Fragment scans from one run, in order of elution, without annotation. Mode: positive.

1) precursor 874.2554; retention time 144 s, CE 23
m/z 193.0497; 7% / 237.0756; 6% / 599.1187; 4% / 813.2009; 6% / 857.2282; 100% / 858.2335; 5%

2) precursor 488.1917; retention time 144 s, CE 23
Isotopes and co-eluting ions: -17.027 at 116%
m/z 60.9045; 93% / 92.1017; 91% / 156.9596; 100% / 179.7934; 100% / 314.2655; 98%

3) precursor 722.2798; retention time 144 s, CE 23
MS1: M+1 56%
m/z 101.1274; 12% / 102.1279; 16% / 124.0417; 10% / 202.0889; 21% / 367.2015; 13% / 385.6602; 15% / 407.3275; 11% / 521.7755; 11% / 533.0402; 16% / 599.1125; 14% / 600.1189; 100% / 602.1302; 13% / 681.7352; 14%

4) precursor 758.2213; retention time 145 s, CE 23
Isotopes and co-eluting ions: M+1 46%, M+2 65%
m/z 149.0450; 9% / 167.0557; 10% / 202.0889; 8% / 210.9604; 5% / 221.0847; 21% / 225.0431; 10% / 232.2123; 5% / 239.0953; 19% / 246.7893; 5% / 281.0505; 40% / 295.1038; 10% / 299.0618; 100% / 341.0173; 11% / 355.0698; 39% / 359.0287; 28% / 415.0366; 41% / 429.0888; 57% / 503.1075; 45% / 504.6150; 5% / 516.5827; 5% / 700.1043; 6% / 758.2286; 10%

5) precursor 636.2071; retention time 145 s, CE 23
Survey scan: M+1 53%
m/z 70.7540; 81% / 76.1122; 89% / 87.2622; 97% / 96.5316; 97% / 155.1593; 88% / 189.3493; 98% / 191.4234; 86% / 212.3893; 100% / 221.5406; 99% / 264.5929; 94%

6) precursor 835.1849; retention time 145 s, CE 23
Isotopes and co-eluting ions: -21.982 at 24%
m/z 258.8180; 1% / 258.8351; 1% / 356.0706; 1% / 599.1147; 2% / 835.1838; 100%

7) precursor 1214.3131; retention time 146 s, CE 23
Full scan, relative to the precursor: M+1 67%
m/z 148.1237; 5% / 202.0889; 10% / 599.1157; 100% / 600.1193; 36% / 601.1205; 8% / 621.1617; 17% / 896.2231; 6% / 911.0679; 6% / 1096.4459; 6%

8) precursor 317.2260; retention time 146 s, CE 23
m/z 89.8870; 3% / 101.0140; 4% / 143.8434; 3% / 147.9914; 3% / 158.0275; 4% / 304.1863; 4% / 317.2270; 100%

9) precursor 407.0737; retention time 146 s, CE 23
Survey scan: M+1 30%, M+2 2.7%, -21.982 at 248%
m/z 169.0578; 1% / 407.0735; 100%

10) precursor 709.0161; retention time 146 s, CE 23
m/z 599.1158; 100% / 651.0582; 11% / 709.0158; 35%

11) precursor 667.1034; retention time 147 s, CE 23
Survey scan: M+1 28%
m/z 90.9766; 26% / 184.0730; 7% / 579.1395; 6% / 599.1155; 100% / 600.1144; 5% / 623.1654; 5%

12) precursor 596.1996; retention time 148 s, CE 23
m/z 579.1398; 100% / 596.1992; 27%

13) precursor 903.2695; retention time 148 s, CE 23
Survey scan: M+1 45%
m/z 268.8650; 55% / 326.8232; 51% / 327.1406; 30% / 464.7169; 25% / 599.1157; 100% / 757.8757; 25% / 835.1893; 25%

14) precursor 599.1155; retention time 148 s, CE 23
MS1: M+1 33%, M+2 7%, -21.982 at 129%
m/z 599.1155; 100%

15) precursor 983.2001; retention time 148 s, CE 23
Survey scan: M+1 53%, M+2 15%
m/z 104.9152; 5% / 169.0170; 4% / 202.0889; 7% / 407.0735; 40% / 599.1159; 100% / 600.1201; 5% / 654.6521; 4% / 670.8734; 4%

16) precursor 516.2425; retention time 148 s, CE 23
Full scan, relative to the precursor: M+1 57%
m/z 516.2429; 100%

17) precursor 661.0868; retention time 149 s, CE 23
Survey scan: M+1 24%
m/z 82.9449; 2% / 193.0495; 1% / 601.1245; 1% / 633.0941; 2% / 661.0861; 100%

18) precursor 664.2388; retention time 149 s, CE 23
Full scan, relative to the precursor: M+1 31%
m/z 127.8722; 24% / 174.9920; 21% / 193.0494; 57% / 223.2533; 23% / 243.8946; 26% / 328.9763; 28% / 386.2137; 24% / 386.6641; 33% / 445.9828; 28% / 577.1341; 100% / 621.1616; 67% / 638.6271; 23%

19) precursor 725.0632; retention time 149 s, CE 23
m/z 76.9985; 47% / 140.8709; 54% / 149.0235; 81% / 155.9468; 50% / 193.0500; 100% / 289.8379; 48% / 716.1846; 60%

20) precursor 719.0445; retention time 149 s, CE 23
m/z 142.9385; 7% / 599.1154; 100%

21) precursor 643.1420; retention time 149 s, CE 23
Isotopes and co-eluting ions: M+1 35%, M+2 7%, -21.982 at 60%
m/z 643.1412; 100%

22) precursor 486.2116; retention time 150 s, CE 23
m/z 64.9679; 96% / 252.1850; 96% / 255.0200; 85% / 295.3506; 100% / 358.2520; 86% / 396.3938; 79% / 482.9697; 93%

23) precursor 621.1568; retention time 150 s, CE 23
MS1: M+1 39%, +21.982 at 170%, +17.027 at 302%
m/z 149.0233; 2% / 193.0495; 8% / 237.0756; 2% / 577.1335; 14% / 621.1593; 100%

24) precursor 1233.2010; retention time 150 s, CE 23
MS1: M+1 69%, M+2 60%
m/z 193.0492; 4% / 237.0760; 4% / 429.1192; 6% / 599.1157; 100% / 600.1193; 13% / 621.1594; 5% / 622.1604; 4% / 657.0723; 12%

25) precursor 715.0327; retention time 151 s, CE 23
m/z 117.0911; 83% / 204.0058; 42% / 254.1198; 42% / 431.3063; 44% / 599.1145; 100% / 711.7131; 43%

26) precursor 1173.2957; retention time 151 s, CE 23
m/z 196.9713; 6% / 266.8268; 6% / 318.3635; 6% / 599.1151; 100% / 600.1190; 32% / 600.6307; 7% / 601.1219; 13% / 665.6889; 6% / 712.2526; 6% / 1169.0135; 6%

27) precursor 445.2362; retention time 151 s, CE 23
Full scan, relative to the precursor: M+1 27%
m/z 76.8709; 1% / 359.0281; 1% / 384.4109; 1% / 389.3303; 1% / 445.2368; 100%

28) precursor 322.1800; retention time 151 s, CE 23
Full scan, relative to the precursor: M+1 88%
m/z 69.9966; 1% / 159.0805; 2% / 163.1117; 1% / 294.1852; 3% / 302.9978; 1% / 322.1800; 100%

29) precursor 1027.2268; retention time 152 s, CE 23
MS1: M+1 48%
m/z 324.0804; 8% / 365.2433; 8% / 451.1003; 43% / 599.1155; 100% / 600.1190; 32% / 786.2247; 9% / 1027.2252; 12%

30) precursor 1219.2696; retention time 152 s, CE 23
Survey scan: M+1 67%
m/z 599.1159; 50% / 600.1192; 13% / 601.1201; 4% / 643.1418; 100%

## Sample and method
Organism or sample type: Homo sapiens
Instrument: Thermo Orbitrap Exploris 240
Study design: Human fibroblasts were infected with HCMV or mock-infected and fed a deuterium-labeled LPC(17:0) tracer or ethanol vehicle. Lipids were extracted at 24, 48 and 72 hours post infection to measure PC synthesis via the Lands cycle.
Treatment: mock infection
Strain: HFF-hTERT fibroblasts
Time: 48 hours post infection
Material: cultured fibroblast cells
This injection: infection status: Uninfected
Project: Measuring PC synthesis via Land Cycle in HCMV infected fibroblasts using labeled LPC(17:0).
